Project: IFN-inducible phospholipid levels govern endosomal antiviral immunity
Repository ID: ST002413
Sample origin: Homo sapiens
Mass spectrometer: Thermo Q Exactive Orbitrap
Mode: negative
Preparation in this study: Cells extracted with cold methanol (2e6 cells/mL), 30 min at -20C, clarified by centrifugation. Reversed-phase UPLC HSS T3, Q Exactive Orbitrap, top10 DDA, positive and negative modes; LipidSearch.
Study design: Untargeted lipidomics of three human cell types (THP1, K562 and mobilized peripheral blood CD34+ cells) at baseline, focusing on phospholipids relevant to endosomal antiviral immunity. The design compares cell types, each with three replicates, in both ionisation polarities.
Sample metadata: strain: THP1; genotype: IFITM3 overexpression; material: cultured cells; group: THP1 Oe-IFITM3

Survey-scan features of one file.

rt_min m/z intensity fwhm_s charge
12.77 818.519 5.4e4 13 -
12.77 1464.154 5.2e4 7 1
12.77 732.496 4.2e4 8 -
12.77 1013.741 3.7e4 12 -
12.77 494.361 3.3e4 137 -
12.77 178.098 3.0e4 26 -
12.77 1027.756 3.0e4 9 -
12.77 886.619 2.7e4 5 -
12.80 1478.065 1.5e5 11 1
12.80 814.505 1.4e5 26 -
12.80 641.379 1.0e5 148 -
12.80 799.572 8.2e4 35 -
12.80 875.537 4.9e4 24 -
12.80 379.359 4.7e4 5 -
12.80 535.387 3.5e4 42 -
12.80 379.270 2.8e4 34 -
12.80 616.473 2.5e4 8 -
12.80 212.979 2.4e4 15 -
12.80 643.378 2.4e4 56 -
12.80 952.508 2.3e4 13 -
12.80 283.212 2.2e4 12 -
12.80 968.526 2.2e4 11 -
12.82 846.443 3.9e4 27 1
12.82 519.177 3.0e4 24 -
12.84 773.585 1.2e5 19 -
12.84 209.067 1.1e5 206 -
12.84 689.552 3.9e4 13 -
12.84 886.523 3.7e4 23 -
12.84 1428.046 3.6e4 17 1
12.84 890.524 2.9e4 13 -
12.84 877.620 2.6e4 13 -
12.84 311.297 2.3e4 7 -
12.84 194.139 1.9e4 8 -
12.86 743.545 8.1e4 8 -
12.86 776.622 6.0e4 8 -
12.86 662.480 6.0e4 15 -
12.86 874.530 4.8e4 24 -
12.86 746.586 4.8e4 9 -
12.86 887.535 4.8e4 21 -
12.86 1042.718 3.8e4 26 1
12.86 1056.732 3.1e4 13 -
12.86 1069.737 2.7e4 23 -
12.86 200.643 2.2e4 12 -
12.86 257.240 2.2e4 8 -
12.89 353.344 1.3e5 7 -
12.89 787.602 5.3e4 19 1
12.89 828.660 4.2e4 13 -
12.89 861.519 4.1e4 24 -
12.89 979.525 3.9e4 21 -
12.89 1082.747 3.5e4 19 -
12.89 202.940 2.9e4 88 -
12.89 227.166 2.9e4 702 -
12.91 1467.094 9.6e4 23 1
12.91 845.605 7.8e4 28 -
12.91 860.512 4.1e4 24 -
12.91 774.589 3.5e4 9 -
12.91 916.541 3.0e4 11 -
12.93 849.505 1.1e5 13 -
12.93 848.481 4.7e4 21 -
12.93 905.614 3.5e4 36 -
12.93 952.555 3.4e4 24 -
12.93 1471.061 3.0e4 16 -
12.93 891.681 2.9e4 13 -
12.93 213.015 2.8e4 20 -
12.95 864.452 7.2e4 13 1
12.95 862.598 7.1e4 25 1
12.95 834.521 4.4e4 13 -
12.95 822.485 3.2e4 9 -
12.95 1417.077 3.0e4 11 -
12.95 1083.752 2.2e4 7 -
12.98 1040.829 3.8e4 13 -
12.98 248.974 3.2e4 202 -
12.98 1420.039 3.0e4 9 -
12.98 819.492 2.8e4 15 -
12.98 673.397 2.8e4 51 -
12.98 992.536 2.4e4 9 -
12.98 904.530 2.3e4 15 -
12.98 908.568 2.1e4 12 -
13.00 888.643 1.5e5 5 1
13.00 508.351 1.4e5 11 1
13.00 683.426 1.4e5 231 -
13.00 241.145 1.2e5 8 -
13.00 775.572 1.1e5 4 -
13.00 897.567 1.0e5 34 -
13.00 1474.082 1.0e5 11 -
13.00 212.006 7.3e4 8 -
13.00 287.045 7.2e4 8 -
13.00 658.484 6.9e4 16 1
13.00 1492.083 6.4e4 17 1
13.00 796.598 5.9e4 8 1
13.00 900.543 5.9e4 19 -
13.00 936.702 5.7e4 11 -
13.00 1068.734 5.6e4 19 -
13.00 473.284 5.1e4 11 -
13.00 756.482 4.9e4 15 -
13.00 605.448 4.8e4 103 -
13.00 709.612 4.8e4 9 -
13.00 410.163 4.7e4 8 -
13.00 183.012 4.2e4 47 -
13.00 1488.046 4.1e4 17 1
13.00 417.212 3.9e4 170 -
13.00 814.437 3.7e4 9 -
13.00 824.486 3.7e4 13 -
13.00 705.556 3.6e4 111 -
13.00 868.571 3.4e4 17 -
13.00 980.524 3.4e4 21 -
13.00 755.466 3.2e4 93 -
13.00 656.397 3.2e4 91 -
13.00 913.551 3.2e4 40 -
13.00 619.463 3.2e4 13 -
13.00 926.549 3.1e4 43 -
13.00 1070.745 2.8e4 20 -
13.00 156.980 2.7e4 8 -
13.00 994.540 2.4e4 16 -
13.02 180.033 1.4e5 7 -
13.02 265.149 1.4e5 8 -
13.02 331.268 1.4e5 5 -
13.02 796.513 1.3e5 11 1
13.02 782.499 1.3e5 13 -
13.02 367.245 1.2e5 7 -
13.02 1446.058 1.2e5 12 1
13.02 708.529 1.2e5 7 1
13.02 805.626 1.1e5 98 1
13.02 781.573 1.1e5 8 1
13.02 924.597 1.0e5 24 1
13.02 401.132 9.9e4 77 1
13.02 799.488 8.7e4 11 1
13.02 777.510 8.3e4 11 -
13.02 240.161 7.8e4 8 -
13.02 351.253 7.7e4 4 -
13.02 825.506 7.7e4 28 -
13.02 242.177 7.6e4 21 -
13.02 882.583 7.4e4 5 1
13.02 697.441 7.4e4 138 -
13.02 447.137 7.2e4 17 -
13.02 323.222 7.0e4 5 -
13.02 795.600 6.7e4 9 -
13.02 168.002 6.6e4 7 -
13.02 904.610 6.5e4 32 -
13.02 159.975 6.1e4 9 -
13.02 279.234 6.1e4 21 -
13.02 900.591 5.9e4 8 -
13.02 544.282 5.7e4 7 -
13.02 877.667 5.6e4 180 -
13.02 770.571 5.5e4 9 -
13.02 850.510 5.4e4 13 -
13.02 769.523 5.3e4 21 -
13.02 268.193 5.3e4 8 -
13.02 691.539 5.3e4 16 -
13.02 396.147 5.2e4 7 -
13.02 207.012 4.6e4 9 -
13.02 876.615 4.0e4 21 -
13.02 914.556 3.8e4 23 -
13.02 1443.087 3.7e4 23 1
13.02 699.513 3.5e4 30 -
13.02 638.422 3.5e4 47 -
13.02 154.050 3.5e4 32 -
13.02 1096.762 3.3e4 19 -
13.02 1484.076 3.3e4 24 -
13.02 269.177 3.2e4 31 -
13.02 1012.798 3.1e4 20 -
13.02 940.490 3.1e4 9 -
13.02 770.496 3.1e4 11 -
13.02 1094.749 2.8e4 17 -
13.04 667.518 7.7e4 8 -
13.04 659.371 6.6e4 17 -
13.04 937.704 6.4e4 8 -
13.04 901.553 6.2e4 23 -
13.04 760.382 5.4e4 12 -
13.04 215.010 5.0e4 157 -
13.04 359.085 4.8e4 32 -
13.04 840.451 4.8e4 15 -
13.04 1456.067 4.7e4 35 1
13.04 894.660 3.1e4 15 -
13.04 268.069 3.1e4 9 -
13.04 1054.715 3.1e4 15 -
13.04 736.552 2.8e4 8 -
13.04 759.620 2.8e4 53 -
13.04 607.366 2.5e4 7 -
13.06 927.570 4.8e4 20 -
13.06 198.942 3.0e4 57 -
13.06 798.480 2.6e4 11 -
13.09 467.412 4.5e4 5 -
13.11 803.525 9.0e4 24 -
13.11 772.555 5.8e4 20 -
13.11 895.587 3.2e4 34 -
13.13 753.528 1.2e5 19 1
13.13 515.219 3.4e4 134 -
13.15 1490.062 9.1e4 14 1
13.15 327.113 7.7e4 181 -
13.15 842.530 3.5e4 8 -
13.15 1451.102 3.0e4 23 1
13.18 750.584 1.1e5 18 1
13.18 872.505 2.7e4 9 -
13.18 1489.052 2.6e4 8 -
13.18 1425.082 2.6e4 11 1
13.18 966.510 2.4e4 5 -
13.18 689.561 2.3e4 5 -
13.20 822.441 8.5e4 12 1
13.20 1464.046 7.9e4 12 1
